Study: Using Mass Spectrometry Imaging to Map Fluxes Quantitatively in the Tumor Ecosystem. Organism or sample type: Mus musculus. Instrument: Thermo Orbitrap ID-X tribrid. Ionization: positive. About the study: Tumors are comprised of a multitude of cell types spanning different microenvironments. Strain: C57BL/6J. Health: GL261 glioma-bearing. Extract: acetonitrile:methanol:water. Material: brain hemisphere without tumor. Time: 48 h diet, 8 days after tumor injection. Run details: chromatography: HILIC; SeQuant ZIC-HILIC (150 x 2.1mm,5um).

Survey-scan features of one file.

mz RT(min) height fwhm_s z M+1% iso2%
275.258 0.89 1.3e5 15 - - -
309.227 0.89 1.1e5 10 - - -
79.042 0.89 9.9e4 8 - - -
474.268 0.89 8.7e4 17 - - -
291.253 0.89 6.4e4 13 - - -
526.293 0.92 3.8e5 14 1 31 -
217.107 0.92 1.7e5 7 - - -
703.575 0.92 6.3e4 17 - - -
173.081 0.92 5.9e4 7 - - -
251.185 0.95 7.1e5 10 1 12 -
175.132 0.95 2.0e5 7 - - -
428.373 0.95 1.8e5 12 1 29 -
115.075 0.95 1.1e5 10 - - -
221.175 0.95 1.0e5 8 - - -
476.307 0.95 7.1e4 9 - - -
193.141 0.98 1.2e6 7 1 8 -
426.358 0.98 5.2e5 12 1 33 -
544.340 0.98 3.2e5 14 1 29 -
448.342 0.98 3.0e5 12 1 33 -
473.265 0.98 2.8e5 14 - - -
568.340 0.98 2.0e5 14 1 44 -
502.293 0.98 1.9e5 12 1 34 -
268.175 0.98 1.7e5 9 - - -
399.358 0.98 8.0e4 10 - - -
251.181 0.98 7.8e4 7 - - -
485.431 0.98 7.7e4 24 - - -
400.334 0.98 6.9e4 7 - - -
464.314 0.98 6.6e4 10 - - -
432.280 0.98 6.2e4 9 - - -
237.170 0.98 6.2e4 7 - - -
564.359 0.98 5.9e4 10 - - -
522.341 0.98 5.6e4 9 - - -
117.091 1.01 2.1e6 7 1 5 -
522.356 1.01 9.6e5 12 1 33 6
400.342 1.01 7.3e5 12 1 26 -
524.371 1.01 6.9e5 14 1 31 6
194.147 1.01 6.8e5 7 - - -
372.311 1.01 5.2e5 9 1 20 -
117.090 1.01 4.0e5 7 - - -
122.096 1.01 3.2e5 10 - - -
210.170 1.01 3.1e5 7 - - -
215.125 1.01 2.4e5 9 - - -
398.327 1.01 2.1e5 9 1 32 -
482.324 1.01 1.6e5 12 - - -
454.293 1.01 1.4e5 9 - - -
135.102 1.01 1.3e5 5 - - -
480.308 1.01 1.0e5 12 1 32 -
424.342 1.01 7.0e4 9 - - -
496.324 1.01 6.9e4 9 - - -
496.340 1.04 2.9e6 10 1 24 4
344.280 1.04 1.4e5 7 - - -
81.045 1.04 1.3e5 11 - - -
370.295 1.04 1.2e5 9 1 27 -
494.324 1.04 7.8e4 9 - - -
371.327 1.04 6.5e4 7 - - -
239.149 1.07 2.5e5 5 - - -
151.095 1.07 1.2e5 5 - - -
89.059 1.07 7.7e4 7 - - -
233.915 1.09 4.1e5 5 - - -
232.154 1.09 1.4e5 5 - - -
212.091 1.09 9.3e4 5 - - -
115.095 1.09 8.4e4 9 - - -
127.072 1.09 7.2e4 7 - - -
212.095 1.12 1.5e6 11 1 7 4
171.113 1.12 3.7e5 5 - - -
114.090 1.12 2.4e5 13 - - -
123.054 1.12 2.3e5 6 - - -
104.071 1.12 1.3e5 13 - - -
194.085 1.12 1.3e5 9 - - -
144.980 1.12 1.3e5 11 - - -
144.982 1.19 3.9e5 9 - - -
80.049 1.22 9.4e4 11 - - -
123.055 1.25 3.5e6 9 1 6 -
92.037 1.41 6.2e5 19 - - -
79.042 1.47 1.7e5 8 - - -
92.037 1.50 7.1e5 9 1 5 -
122.096 1.50 2.4e5 11 - - -
81.045 1.53 1.6e5 15 - - -
79.042 1.56 1.6e5 15 - - -
92.036 1.63 2.0e5 10 - - -
122.096 1.69 1.3e6 11 1 8 -
114.066 1.72 1.1e5 56 - - -
123.055 1.75 1.5e6 9 - - -
81.045 1.75 1.6e5 13 1 3 -
400.342 1.75 7.4e4 17 1 26 -
526.293 1.75 6.0e4 19 1 38 -
138.091 1.75 5.9e4 19 - - -
522.356 1.79 1.9e5 17 1 32 6
524.371 1.79 1.8e5 17 1 29 6
482.324 1.79 1.3e5 11 1 22 -
300.290 1.79 8.6e4 13 1 22 -
144.982 1.79 7.4e4 61 - - -
282.279 1.79 6.9e4 13 1 16 -
496.340 1.82 1.2e6 9 1 24 4
454.293 1.82 1.1e5 7 1 24 -
372.311 1.82 1.1e5 9 1 23 -
136.112 1.82 7.7e4 7 - - -
298.274 1.82 6.3e4 9 1 20 -
239.139 1.82 5.7e4 31 1 11 -
92.037 1.85 7.0e5 11 - - -
